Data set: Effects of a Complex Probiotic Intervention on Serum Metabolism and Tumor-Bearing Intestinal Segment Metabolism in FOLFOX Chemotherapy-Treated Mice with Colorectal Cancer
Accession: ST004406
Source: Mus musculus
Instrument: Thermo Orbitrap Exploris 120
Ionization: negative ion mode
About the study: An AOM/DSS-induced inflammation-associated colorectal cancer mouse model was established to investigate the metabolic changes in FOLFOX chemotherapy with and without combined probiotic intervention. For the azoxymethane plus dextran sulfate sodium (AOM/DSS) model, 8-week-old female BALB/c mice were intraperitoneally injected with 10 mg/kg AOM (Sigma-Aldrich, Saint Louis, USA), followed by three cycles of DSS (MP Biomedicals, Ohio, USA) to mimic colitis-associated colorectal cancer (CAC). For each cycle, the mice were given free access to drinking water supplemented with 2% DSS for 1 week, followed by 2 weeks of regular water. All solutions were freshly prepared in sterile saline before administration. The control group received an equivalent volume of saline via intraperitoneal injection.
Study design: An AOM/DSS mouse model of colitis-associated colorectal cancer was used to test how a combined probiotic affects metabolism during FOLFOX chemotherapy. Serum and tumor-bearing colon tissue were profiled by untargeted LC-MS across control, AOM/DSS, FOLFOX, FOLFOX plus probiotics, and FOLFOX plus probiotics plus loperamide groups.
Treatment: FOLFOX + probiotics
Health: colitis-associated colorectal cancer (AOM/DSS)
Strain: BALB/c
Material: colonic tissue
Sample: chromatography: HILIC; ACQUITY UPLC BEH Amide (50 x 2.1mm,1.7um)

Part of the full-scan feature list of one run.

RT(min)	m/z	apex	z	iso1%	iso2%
3.04	604.863	3.4e5	-	-	-
3.04	886.723	2.6e5	-	-	-
3.04	726.744	2.5e5	1	32	-
3.04	658.780	2.3e5	-	-	-
3.04	452.899	2.1e5	-	-	-
3.04	709.753	1.8e5	2	47	-
3.04	728.726	1.8e5	-	-	-
3.04	884.741	1.7e5	-	-	-
3.04	708.760	1.7e5	2	66	-
3.04	888.704	1.6e5	-	-	-
3.04	807.729	1.5e5	2	50	-
3.04	707.768	1.5e5	-	-	-
3.04	824.721	1.4e5	-	-	-
3.04	646.874	1.4e5	-	-	-
3.04	679.738	1.4e5	2	42	-
3.04	336.970	1.3e5	-	-	-
3.04	826.703	1.3e5	1	66	-
3.04	661.758	1.3e5	2	59	-
3.04	629.762	1.3e5	-	-	-
3.04	609.791	1.3e5	-	-	-
3.04	857.709	1.2e5	-	-	-
3.04	789.745	1.2e5	-	-	-
3.04	757.746	1.2e5	2	59	-
3.04	806.735	1.2e5	-	-	-
3.04	986.680	1.1e5	-	-	-
3.04	926.663	1.1e5	1	66	-
3.04	680.734	1.1e5	2	76	-
3.04	738.773	1.1e5	-	-	-
3.04	739.764	1.1e5	1	64	-
3.04	611.777	1.1e5	-	-	-
3.04	882.763	1.0e5	-	-	-
3.04	187.001	1.0e5	-	-	-
3.04	808.716	1.0e5	2	96	-
3.04	924.682	9.7e4	-	-	-
3.04	1026.626	9.5e4	-	-	-
3.04	706.774	9.5e4	-	-	-
3.04	396.875	9.4e4	-	-	-
3.04	859.690	9.1e4	-	-	-
3.04	737.781	9.1e4	-	-	-
3.04	494.853	9.0e4	-	-	-
3.04	1028.608	8.8e4	-	-	-
3.04	929.640	8.8e4	-	-	-
3.04	744.775	8.6e4	-	-	-
3.04	132.946	8.5e4	-	-	-
3.04	1024.644	8.1e4	-	-	-
3.04	777.718	8.0e4	-	-	-
3.04	768.812	8.0e4	-	-	-
3.04	878.668	7.7e4	-	-	-
3.04	702.758	7.6e4	-	-	-
3.04	510.883	7.5e4	-	-	-
3.04	982.717	7.5e4	-	-	-
3.04	639.803	7.1e4	-	-	-
3.04	212.957	6.9e4	-	-	-
3.04	978.625	6.4e4	-	-	-
3.04	97.978	6.2e4	-	-	-
3.04	511.859	5.7e4	-	-	-
3.04	800.733	5.5e4	-	-	-
3.04	253.092	5.4e4	-	-	-
3.04	729.225	5.2e4	-	-	-
3.04	748.818	5.1e4	-	-	-
3.05	158.970	6.7e5	-	-	-
3.05	688.788	4.6e5	-	-	-
3.05	628.767	3.6e5	-	-	-
3.05	644.799	3.0e5	1	15	54
3.05	137.996	2.5e5	-	-	-
3.05	660.764	1.8e5	-	-	-
3.05	659.772	1.8e5	2	52	-
3.05	759.732	1.6e5	2	66	-
3.05	610.783	1.6e5	-	-	-
3.05	253.130	1.6e5	-	-	-
3.05	790.735	1.4e5	-	-	-
3.05	691.765	1.3e5	-	-	-
3.05	828.685	1.3e5	1	65	-
3.05	631.742	1.2e5	-	-	-
3.05	116.959	1.2e5	-	-	-
3.05	809.710	1.2e5	-	-	-
3.05	710.738	1.1e5	2	71	-
3.05	830.668	1.1e5	-	-	-
3.05	778.707	9.9e4	-	-	-
3.05	678.748	9.8e4	-	-	-
3.05	890.681	9.7e4	-	-	-
3.05	140.970	9.4e4	-	-	-
3.05	928.642	9.2e4	-	-	-
3.05	692.753	9.0e4	1	71	-
3.05	640.794	8.4e4	-	-	-
3.05	930.629	8.1e4	-	-	-
3.05	779.697	7.9e4	2	71	-
3.05	909.673	7.9e4	-	-	-
3.05	988.667	7.6e4	-	-	-
3.05	892.668	6.7e4	-	-	-
3.05	677.755	6.7e4	-	-	-
3.05	651.785	5.9e4	-	-	-
3.05	672.836	5.9e4	-	-	-
3.05	801.725	5.6e4	-	-	-
3.05	668.702	5.5e4	-	-	-
3.05	708.268	5.5e4	-	-	-
3.05	832.649	5.0e4	-	-	-
3.06	546.822	4.4e5	1	11	49
3.06	492.834	4.3e5	-	-	-
3.06	219.098	2.1e5	-	-	-
3.06	160.949	1.8e5	-	-	-
3.06	729.719	1.5e5	-	-	-
3.06	94.980	1.4e5	-	-	-
3.06	730.712	1.2e5	1	61	-
3.06	532.768	1.1e5	-	-	-
3.06	732.696	1.0e5	-	-	-
3.06	630.766	9.9e4	-	-	-
3.06	632.745	9.9e4	-	-	-
3.06	160.968	9.0e4	-	-	-
3.06	830.819	7.3e4	-	-	-
3.06	682.222	7.2e4	-	-	-
3.06	761.716	6.9e4	-	-	-
3.06	962.635	6.9e4	-	-	-
3.06	980.607	5.6e4	-	-	-
3.06	663.741	5.5e4	-	-	-
3.06	580.768	5.0e4	-	-	-
3.07	296.900	5.5e5	-	-	-
3.07	530.790	4.6e5	-	-	-
3.07	394.858	4.0e5	-	-	-
3.07	590.810	3.9e5	-	-	-
3.07	434.812	2.4e5	-	-	-
3.07	117.954	2.3e5	-	-	-
3.07	630.747	2.0e5	-	-	-
3.07	494.833	1.9e5	-	-	-
3.07	532.790	1.6e5	-	-	-
3.07	396.856	1.6e5	-	-	-
3.07	390.803	1.2e5	-	-	-
3.07	434.793	1.1e5	-	-	-
3.07	592.788	1.1e5	-	-	-
3.07	494.813	1.1e5	-	-	-
3.07	594.785	8.4e4	1	55	-
3.07	298.879	7.3e4	-	-	-
3.07	712.231	7.3e4	-	-	-
3.07	792.710	6.9e4	-	-	-
3.07	671.753	6.8e4	-	-	-
3.07	701.766	5.9e4	-	-	-
3.07	488.780	5.7e4	-	-	-
3.07	650.794	5.2e4	-	-	-
3.07	753.233	5.0e4	-	-	-
3.07	452.841	5.0e4	-	-	-
3.08	591.807	3.2e5	1	57	33
3.08	161.944	2.9e5	-	-	-
3.08	292.827	1.4e5	-	-	-
3.08	295.905	1.3e5	-	-	-
3.08	593.784	6.8e4	-	-	-
3.08	534.767	5.8e4	-	-	-
3.08	630.821	5.3e4	-	-	-
3.08	336.816	5.1e4	-	-	-
3.09	159.077	6.7e5	-	-	-
3.09	254.890	2.2e5	-	-	-
3.09	509.861	1.4e5	-	-	-
3.09	337.811	1.2e5	-	-	-
3.09	549.796	1.1e5	-	-	-
3.09	692.761	9.3e4	-	-	-
3.09	360.105	8.1e4	-	-	-
3.09	148.040	6.4e4	-	-	-
3.09	313.908	5.3e4	-	-	-
3.09	354.864	5.1e4	-	-	-
3.11	296.882	3.0e5	-	-	-
3.11	72.993	2.0e5	-	-	-
3.11	594.930	1.3e5	-	-	-
3.11	495.829	1.2e5	-	-	-
3.11	690.909	1.1e5	-	-	-
3.11	396.837	8.9e4	-	-	-
3.11	628.824	8.4e4	-	-	-
3.11	651.824	8.1e4	-	-	-
3.11	495.809	7.4e4	-	-	-
3.11	691.790	7.3e4	-	-	-
3.11	173.944	6.4e4	-	-	-
3.12	572.858	3.5e5	-	-	-
3.12	189.087	3.4e5	-	-	-
3.12	353.843	3.2e5	-	-	-
3.12	493.830	3.2e5	-	-	-
3.12	238.858	2.4e5	-	-	-
3.12	670.835	2.1e5	-	-	-
3.12	181.014	2.0e5	-	-	-
3.12	451.819	1.9e5	-	-	-
3.12	730.843	1.7e5	1	30	60
3.12	411.884	1.3e5	-	-	-
3.12	514.816	1.1e5	-	-	-
3.12	770.790	1.0e5	-	-	-
3.12	672.814	1.0e5	-	-	-
3.12	566.899	8.9e4	-	-	-
3.12	453.817	6.8e4	-	-	-
3.13	395.853	4.0e5	-	-	-
3.13	233.077	2.7e5	-	-	-
3.13	416.840	1.4e5	-	-	-
3.13	164.937	1.1e5	-	-	-
3.13	397.851	1.1e5	-	-	-
3.13	355.841	8.8e4	-	-	-
3.13	435.788	8.8e4	-	-	-
3.13	177.040	8.7e4	-	-	-
3.13	634.866	6.8e4	-	-	-
3.13	712.747	6.0e4	-	-	-
3.13	496.807	5.5e4	-	-	-
3.14	592.932	2.6e5	1	27	-
3.14	530.847	1.7e5	-	-	-
3.14	575.833	1.4e5	1	31	33
3.14	632.869	1.3e5	-	-	-
3.14	673.810	9.8e4	1	56	39
3.14	161.963	9.1e4	-	-	-
3.14	434.869	8.1e4	-	-	-
3.14	612.794	8.0e4	-	-	-
3.14	574.836	7.3e4	-	-	-
3.14	710.771	7.2e4	-	-	-
3.14	159.029	7.2e4	-	-	-
3.14	476.860	6.0e4	-	-	-
3.14	299.856	5.3e4	-	-	-
3.15	494.955	5.5e5	1	23	34
3.15	474.882	4.3e5	1	12	27
3.15	167.020	3.0e5	-	-	-
3.15	432.871	2.8e5	-	-	-
3.15	304.114	2.6e5	-	-	-
3.15	490.913	2.2e5	-	-	-
3.15	297.876	1.8e5	-	-	-
3.15	468.922	1.3e5	-	-	-
3.15	255.866	1.1e5	-	-	-
3.15	588.889	7.4e4	-	-	-
3.15	492.910	6.0e4	-	-	-
3.15	202.046	5.9e4	-	-	-
3.16	175.072	2.2e5	-	-	-
3.16	318.863	2.1e5	-	-	-
3.16	171.066	1.3e5	-	-	-
3.16	714.870	1.0e5	-	-	-
3.16	435.846	8.8e4	-	-	-
3.16	595.907	8.7e4	-	-	-
3.16	196.994	8.1e4	-	-	-
3.16	228.027	7.6e4	-	-	-
3.16	398.827	6.0e4	-	-	-
3.16	532.846	5.6e4	-	-	-
3.16	418.838	5.0e4	-	-	-
3.17	376.905	6.2e5	1	9	20
3.17	174.040	2.1e5	-	-	-
3.17	477.856	1.6e5	1	18	34
3.17	294.959	1.3e5	-	-	-
3.17	215.103	1.0e5	-	-	-
3.17	370.945	7.7e4	-	-	-
3.17	130.050	7.2e4	-	-	-
3.17	533.822	5.5e4	-	-	-
3.17	716.869	5.4e4	-	-	-
3.19	334.894	4.4e5	1	6	23
3.19	392.936	2.2e5	-	-	-
3.19	493.887	1.0e5	-	-	-
3.19	280.926	1.0e5	-	-	-
3.19	196.001	7.7e4	-	-	-
3.19	654.861	7.6e4	-	-	-
3.19	550.924	5.8e4	-	-	-
3.19	513.907	5.5e4	-	-	-
3.19	394.934	5.1e4	-	-	-
3.20	278.928	6.7e5	-	-	-
3.20	396.979	5.3e5	1	21	27
3.20	236.918	3.1e5	-	-	-
3.20	379.879	2.3e5	-	-	-
3.20	497.931	1.5e5	-	-	-
3.20	556.885	1.5e5	-	-	-
3.20	292.060	9.4e4	-	-	-
3.20	395.910	8.3e4	-	-	-
3.20	514.874	8.2e4	-	-	-
3.20	415.930	8.1e4	-	-	-
3.20	674.935	7.7e4	-	-	-
3.20	238.916	5.6e4	-	-	-
3.21	515.101	1.9e5	-	-	-
3.21	174.992	1.7e5	-	-	-
3.21	220.886	1.6e5	-	-	-
3.21	337.869	1.5e5	-	-	-
3.21	474.939	1.2e5	-	-	-
3.21	281.903	1.1e5	-	-	-
3.21	399.954	1.1e5	-	-	-
3.21	452.948	9.0e4	-	-	-
3.21	616.894	8.1e4	-	-	-
3.21	559.859	7.2e4	-	-	-
3.21	534.896	5.7e4	-	-	-
3.21	554.968	5.4e4	-	-	-
3.22	205.082	5.7e5	-	-	-
3.22	576.959	1.8e5	-	-	-
3.22	163.024	1.3e5	-	-	-
3.22	292.166	7.2e4	-	-	-
3.22	578.957	6.8e4	-	-	-
3.22	698.898	5.8e4	-	-	-
3.24	145.061	5.3e5	-	-	-
3.24	185.092	3.5e5	-	-	-
3.24	227.066	1.8e5	-	-	-
3.24	130.014	1.3e5	-	-	-
3.24	86.024	1.2e5	-	-	-
3.24	246.012	9.9e4	-	-	-
3.24	243.038	8.4e4	-	-	-
3.24	538.992	8.2e4	-	-	-
3.24	230.965	7.8e4	-	-	-
3.24	579.933	6.8e4	-	-	-
3.24	264.040	5.6e4	-	-	-
3.25	230.039	1.5e5	-	-	-
3.25	416.897	1.1e5	-	-	-
3.25	214.991	9.2e4	-	-	-
3.25	202.083	8.8e4	-	-	-
3.25	240.035	6.4e4	-	-	-
3.25	173.104	6.1e4	-	-	-
3.25	212.017	5.4e4	-	-	-
3.26	478.982	3.7e5	1	25	26
3.26	199.035	3.4e5	-	-	-
3.26	219.977	3.1e5	-	-	-
3.26	203.999	1.9e5	-	-	-
3.26	359.013	1.2e5	-	-	-
3.26	343.036	6.9e4	-	-	-
3.26	456.991	6.4e4	-	-	-
3.26	242.077	5.8e4	-	-	-
3.26	314.904	5.5e4	-	-	-
3.26	220.995	5.5e4	-	-	-
3.26	236.105	5.0e4	-	-	-
3.27	458.908	1.9e5	-	-	-
3.27	235.953	1.7e5	-	-	-
3.27	96.969	1.5e5	-	-	-
3.27	481.957	1.2e5	1	22	30
3.27	383.979	8.7e4	-	-	-
3.27	301.977	8.4e4	-	-	-
3.27	461.882	8.4e4	-	-	-
3.27	600.920	7.4e4	-	-	-
3.27	190.035	7.2e4	-	-	-
3.27	563.959	6.8e4	-	-	-
3.27	477.914	6.6e4	-	-	-
3.27	198.954	6.3e4	-	-	-
3.27	315.080	6.1e4	-	-	-
3.27	441.015	5.9e4	-	-	-
3.27	276.930	5.3e4	-	-	-
3.27	321.895	5.2e4	-	-	-
3.29	283.028	5.6e5	1	16	13
3.29	306.039	5.1e5	-	-	-
3.29	381.005	4.3e5	1	20	20
3.29	360.931	4.2e5	-	-	-
3.29	187.097	3.1e5	-	-	-
3.29	415.230	2.6e5	-	-	-
3.29	376.962	2.2e5	-	-	-
3.29	318.921	2.0e5	-	-	-
3.29	560.985	1.6e5	1	22	26
3.29	238.993	1.4e5	-	-	-
3.29	363.905	1.3e5	-	-	-
3.29	540.911	1.2e5	-	-	-
3.29	328.021	1.1e5	-	-	-
3.29	465.983	9.9e4	-	-	-
3.29	242.051	8.7e4	-	-	-
3.29	286.002	7.5e4	-	-	-
3.29	255.108	6.0e4	-	-	-
3.29	362.929	5.8e4	-	-	-
3.29	421.947	5.5e4	-	-	-
3.29	325.183	5.3e4	-	-	-
3.29	196.983	5.0e4	-	-	-
3.29	232.978	5.0e4	-	-	-
3.30	365.030	4.3e5	1	22	-
3.30	175.072	3.7e5	-	-	-
3.30	463.008	3.6e5	1	25	15
3.30	442.934	2.9e5	-	-	-
3.30	524.937	2.7e5	-	-	-
3.30	458.965	2.5e5	-	-	-
3.30	278.985	2.1e5	-	-	-
3.30	320.996	1.9e5	-	-	-
3.30	220.944	1.8e5	-	-	-
3.30	347.932	1.3e5	-	-	-
3.30	500.975	1.3e5	-	-	-
3.30	400.924	1.3e5	-	-	-
3.30	405.973	1.3e5	-	-	-
3.30	363.963	1.2e5	-	-	-
3.30	260.049	1.0e5	-	-	-
3.30	265.929	8.9e4	-	-	-
3.30	461.940	8.5e4	-	-	-
3.30	642.988	7.1e4	-	-	-
3.30	584.946	6.4e4	-	-	-
3.30	368.005	5.7e4	-	-	-
3.31	426.960	7.1e5	-	-	-
3.31	344.957	6.4e5	-	-	-
3.31	360.988	5.1e5	-	-	-
3.31	442.991	5.0e5	-	-	-
3.31	466.952	4.1e5	-	-	-
3.31	402.999	3.5e5	-	-	-
3.31	384.949	3.2e5	-	-	-
3.31	485.002	3.0e5	-	-	-
3.31	614.928	2.7e5	-	-	-
3.31	302.947	2.5e5	-	-	-
3.31	545.011	2.1e5	-	-	-
3.31	606.940	1.9e5	-	-	-
3.31	225.994	9.5e4	-	-	-
3.32	580.010	1.3e5	-	-	-
3.32	147.946	6.0e4	-	-	-
3.33	281.107	2.9e5	-	-	-
3.33	213.016	2.6e5	-	-	-
3.33	123.902	2.3e5	-	-	-
3.33	624.058	1.3e5	-	-	-
3.33	662.013	1.2e5	-	-	-
3.33	461.047	1.2e5	-	-	-
3.33	414.026	1.0e5	-	-	-
3.33	498.007	1.0e5	-	-	-
3.33	496.029	9.8e4	-	-	-
3.33	616.446	9.1e4	-	-	-
3.33	744.017	8.1e4	-	-	-
3.33	600.473	8.0e4	-	-	-
3.33	474.047	7.6e4	-	-	-
3.34	152.043	6.3e5	-	-	-
3.34	158.009	6.0e5	-	-	-
3.34	562.057	5.7e5	1	17	-
3.34	728.042	5.2e5	1	23	-
3.34	447.118	4.8e5	-	-	-
3.34	365.115	4.8e5	-	-	-
